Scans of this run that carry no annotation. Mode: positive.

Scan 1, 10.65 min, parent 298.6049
147.084 : 9; 155.060 : 18; 168.986 : 3; 170.116 : 17; 209.022 : 19; 220.958 : 14; 233.053 : 23; 235.116 : 31; 244.272 : 39; 262.210 : 15; 270.273 : 52; 272.049 : 3; 279.161 : 100; 281.145 : 6

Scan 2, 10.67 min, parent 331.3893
185.115 : 6; 187.116 : 6; 189.181 : 18; 191.223 : 7; 199.091 : 4; 203.168 : 4; 221.060 : 5; 223.026 : 4; 235.094 : 6; 240.267 : 6; 253.132 : 6; 267.172 : 5; 277.181 : 7; 285.144 : 5; 295.174 : 63; 296.143 : 9; 313.205 : 100; 314.167 : 21

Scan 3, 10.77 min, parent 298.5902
133.084 : 14; 141.060 : 17; 146.053 : 23; 151.083 : 14; 183.068 : 19; 191.147 : 36; 197.237 : 25; 201.209 : 23; 222.834 : 27; 225.134 : 14; 236.209 : 18; 237.053 : 19; 242.022 : 26; 251.077 : 32; 261.053 : 15; 268.239 : 27; 278.230 : 34; 279.214 : 100

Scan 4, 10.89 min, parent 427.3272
123.135 : 14; 261.174 : 19; 269.156 : 14; 271.138 : 10; 281.228 : 10; 283.134 : 27; 284.193 : 10; 285.157 : 17; 287.181 : 24; 325.176 : 16; 339.246 : 27; 369.269 : 38; 391.227 : 10; 392.225 : 10; 407.244 : 41; 408.361 : 19; 409.279 : 100; 410.337 : 68

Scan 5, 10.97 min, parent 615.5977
201.175 : 20; 273.038 : 14; 393.053 : 16; 421.042 : 37; 453.067 : 85; 454.111 : 14; 479.090 : 44; 480.045 : 12; 507.149 : 9; 533.074 : 21; 561.085 : 10; 579.164 : 33; 580.114 : 14; 581.155 : 14; 596.148 : 9; 597.174 : 100; 598.183 : 36; 599.156 : 46

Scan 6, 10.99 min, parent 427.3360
189.110 : 20; 201.100 : 11; 231.174 : 9; 259.135 : 9; 265.125 : 8; 267.179 : 12; 283.160 : 32; 284.176 : 9; 285.153 : 100; 286.133 : 24; 323.131 : 8; 337.206 : 23; 355.210 : 8; 389.260 : 9; 407.278 : 79; 408.245 : 26; 409.215 : 19; 410.301 : 10

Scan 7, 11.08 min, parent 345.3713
149.159 : 6; 185.076 : 6; 187.117 : 11; 189.133 : 16; 191.134 : 12; 235.146 : 12; 237.115 : 10; 253.148 : 12; 267.194 : 13; 277.183 : 15; 285.232 : 7; 295.203 : 100; 296.176 : 19; 309.229 : 6; 313.183 : 54; 314.179 : 12; 327.201 : 92; 328.201 : 16

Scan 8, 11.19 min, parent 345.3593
149.095 : 10; 161.041 : 11; 187.101 : 19; 189.125 : 18; 201.104 : 16; 225.105 : 8; 231.121 : 12; 235.176 : 9; 237.135 : 8; 239.083 : 9; 244.940 : 29; 267.201 : 17; 277.242 : 13; 295.204 : 100; 299.097 : 11; 313.175 : 56; 326.314 : 9; 327.198 : 71

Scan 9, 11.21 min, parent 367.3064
177.025 : 100; 177.957 : 6; 191.053 : 6; 210.022 : 5; 225.196 : 7; 233.126 : 5; 239.053 : 5; 267.136 : 10; 295.146 : 13; 307.051 : 6; 318.986 : 6; 321.278 : 11; 327.011 : 6; 333.138 : 6; 335.194 : 11; 349.228 : 11; 359.056 : 6; 360.149 : 5

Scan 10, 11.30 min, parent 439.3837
227.131 : 17; 229.145 : 23; 243.112 : 22; 265.194 : 20; 267.176 : 42; 269.182 : 25; 281.137 : 17; 283.115 : 24; 299.210 : 19; 307.163 : 16; 319.190 : 33; 383.269 : 24; 389.229 : 28; 404.137 : 20; 407.278 : 33; 419.254 : 18; 421.263 : 92; 422.223 : 100

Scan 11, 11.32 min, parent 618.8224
203.161 : 21; 273.090 : 18; 313.251 : 10; 345.156 : 10; 381.082 : 12; 397.086 : 14; 415.118 : 14; 499.355 : 15; 555.169 : 9; 563.152 : 13; 571.168 : 10; 581.186 : 35; 582.176 : 18; 583.144 : 26; 599.144 : 100; 600.166 : 30; 601.155 : 33; 602.173 : 10

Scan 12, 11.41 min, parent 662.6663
218.100 : 16; 236.108 : 5; 336.170 : 100; 337.152 : 18; 338.174 : 3; 354.210 : 9; 449.241 : 34; 450.251 : 8; 467.282 : 3; 477.280 : 3; 535.285 : 2; 549.254 : 99; 550.274 : 21; 551.240 : 6

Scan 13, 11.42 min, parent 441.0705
225.142 : 23; 227.178 : 20; 249.133 : 21; 267.142 : 63; 295.204 : 25; 299.173 : 19; 327.205 : 18; 339.263 : 19; 343.264 : 48; 389.272 : 50; 390.251 : 18; 391.300 : 20; 407.264 : 47; 409.257 : 28; 421.226 : 26; 422.199 : 69; 423.301 : 100; 424.281 : 30

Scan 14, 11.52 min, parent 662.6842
218.097 : 11; 236.113 : 3; 336.152 : 85; 337.207 : 18; 338.092 : 2; 354.144 : 11; 449.224 : 41; 450.270 : 10; 468.199 : 3; 549.245 : 100; 550.221 : 20; 551.241 : 7; 562.338 : 3; 657.960 : 2

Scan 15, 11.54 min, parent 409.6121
185.140 : 10; 195.112 : 13; 213.106 : 39; 223.095 : 8; 227.150 : 9; 251.140 : 12; 263.142 : 18; 265.160 : 15; 267.108 : 100; 268.148 : 16; 281.205 : 8; 295.135 : 16; 307.232 : 11; 309.179 : 60; 310.135 : 8; 321.189 : 31; 333.214 : 8; 391.234 : 19

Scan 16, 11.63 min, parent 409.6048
195.111 : 11; 213.129 : 35; 251.178 : 15; 263.159 : 14; 265.176 : 13; 267.149 : 100; 268.125 : 28; 283.189 : 12; 295.185 : 22; 307.195 : 12; 309.183 : 42; 310.200 : 13; 321.202 : 34; 322.181 : 12; 334.131 : 35; 335.136 : 29; 378.131 : 30; 391.246 : 26

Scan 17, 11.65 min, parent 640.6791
186.104 : 5; 196.108 : 100; 197.145 : 10; 214.107 : 54; 215.125 : 4; 268.155 : 3; 314.214 : 3; 409.204 : 2; 427.265 : 22; 428.149 : 4; 445.147 : 3; 527.249 : 33; 528.237 : 10; 597.584 : 2; 612.312 : 14; 613.219 : 3; 620.379 : 2; 620.966 : 3

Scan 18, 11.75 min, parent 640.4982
186.111 : 7; 196.128 : 100; 197.123 : 9; 214.114 : 46; 314.193 : 7; 345.126 : 16; 346.120 : 6; 427.229 : 35; 527.229 : 43; 528.279 : 13; 598.140 : 9; 612.298 : 14; 620.207 : 7; 621.120 : 7; 622.173 : 13; 623.088 : 8; 623.333 : 8; 624.161 : 9

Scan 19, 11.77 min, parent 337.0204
171.020 : 15; 184.962 : 9; 188.982 : 6; 202.997 : 5; 209.043 : 5; 210.960 : 7; 222.975 : 11; 225.016 : 100; 225.995 : 13; 227.022 : 42; 229.046 : 5; 239.004 : 5; 244.968 : 5; 267.042 : 6; 279.015 : 77; 280.023 : 12; 281.040 : 29; 317.226 : 6

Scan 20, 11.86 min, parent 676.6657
218.120 : 13; 232.095 : 6; 236.104 : 6; 336.136 : 96; 337.172 : 20; 350.194 : 51; 351.204 : 10; 354.142 : 11; 368.197 : 5; 449.256 : 16; 463.241 : 36; 464.239 : 8; 481.237 : 5; 549.247 : 57; 550.272 : 9; 563.262 : 100; 564.262 : 23; 565.259 : 5

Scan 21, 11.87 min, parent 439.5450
227.199 : 17; 239.180 : 14; 267.123 : 14; 281.234 : 15; 299.177 : 14; 309.198 : 26; 327.169 : 20; 341.194 : 100; 342.222 : 23; 349.202 : 16; 367.167 : 18; 389.201 : 18; 405.224 : 30; 407.250 : 40; 409.259 : 27; 421.309 : 75; 422.303 : 36; 423.293 : 40

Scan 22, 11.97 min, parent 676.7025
218.091 : 15; 232.118 : 9; 250.104 : 3; 336.171 : 77; 337.215 : 18; 350.200 : 47; 351.191 : 10; 354.229 : 7; 368.136 : 5; 449.234 : 14; 450.209 : 5; 463.244 : 42; 464.261 : 10; 549.247 : 43; 550.230 : 11; 563.260 : 100; 564.263 : 23; 565.262 : 5

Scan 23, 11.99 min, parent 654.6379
196.142 : 81; 197.192 : 10; 210.127 : 100; 211.109 : 9; 214.114 : 46; 215.084 : 5; 228.147 : 35; 314.180 : 7; 427.235 : 17; 441.225 : 19; 442.279 : 5; 445.155 : 6; 527.207 : 21; 528.309 : 10; 541.259 : 42; 542.249 : 8; 626.268 : 23; 627.303 : 6

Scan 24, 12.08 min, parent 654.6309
196.098 : 100; 197.144 : 8; 200.148 : 6; 210.142 : 96; 211.116 : 6; 214.092 : 46; 228.120 : 31; 268.175 : 7; 314.028 : 5; 414.224 : 8; 427.257 : 16; 441.267 : 30; 459.139 : 5; 527.245 : 38; 528.301 : 6; 541.300 : 50; 542.246 : 10; 626.360 : 28

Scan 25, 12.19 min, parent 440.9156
149.135 : 23; 241.175 : 9; 267.147 : 14; 269.152 : 10; 271.179 : 21; 283.134 : 15; 285.148 : 17; 307.129 : 13; 311.260 : 10; 321.195 : 15; 325.176 : 37; 326.204 : 9; 339.208 : 100; 340.207 : 18; 391.247 : 12; 409.265 : 46; 410.315 : 10; 423.313 : 15

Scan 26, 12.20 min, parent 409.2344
190.073 : 27; 211.133 : 65; 265.098 : 27; 267.151 : 50; 269.172 : 63; 283.151 : 100; 284.146 : 25; 285.136 : 35; 321.145 : 24; 323.201 : 25; 339.187 : 22; 349.186 : 22; 351.209 : 37; 361.223 : 46; 379.240 : 37; 389.283 : 70; 390.275 : 25; 391.271 : 44

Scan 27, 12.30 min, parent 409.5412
173.084 : 4; 175.092 : 3; 199.168 : 8; 211.117 : 55; 212.122 : 9; 225.168 : 5; 239.103 : 4; 245.111 : 10; 251.105 : 11; 253.119 : 5; 265.042 : 4; 267.140 : 10; 269.153 : 100; 270.174 : 20; 281.064 : 3; 285.141 : 6; 391.276 : 20; 392.271 : 4

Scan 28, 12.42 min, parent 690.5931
232.130 : 16; 336.179 : 47; 337.190 : 9; 350.179 : 100; 351.161 : 27; 359.201 : 16; 368.207 : 12; 463.276 : 28; 523.334 : 11; 524.272 : 85; 524.786 : 24; 525.277 : 24; 525.767 : 23; 526.234 : 10; 563.247 : 99; 564.270 : 26; 577.276 : 58; 578.242 : 13

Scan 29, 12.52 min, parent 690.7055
218.072 : 5; 232.128 : 17; 233.102 : 5; 250.100 : 5; 336.126 : 54; 337.195 : 8; 350.164 : 100; 351.149 : 22; 354.119 : 4; 368.184 : 11; 463.267 : 23; 477.243 : 11; 478.222 : 4; 563.273 : 90; 564.241 : 22; 577.262 : 51; 578.262 : 11; 579.327 : 5

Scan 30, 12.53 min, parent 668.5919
196.089 : 18; 200.159 : 6; 210.146 : 100; 211.168 : 7; 214.074 : 10; 228.139 : 27; 314.136 : 4; 337.166 : 9; 339.227 : 4; 441.216 : 9; 455.263 : 7; 541.248 : 29; 542.274 : 7; 555.298 : 6; 628.133 : 4; 640.206 : 9; 641.244 : 4; 650.563 : 3

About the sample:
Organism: Fungi
Acquired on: amaZon X
Preparation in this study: Crude extracts of fungal strains in pure culture analysed by UPLC-ESI-MS/MS on an amaZon X ion trap.
Setting: root endosphere isolate
Method: UPLC-ESI-MS/MS, amaZon X
Material: crude extract of pure fungal culture
Data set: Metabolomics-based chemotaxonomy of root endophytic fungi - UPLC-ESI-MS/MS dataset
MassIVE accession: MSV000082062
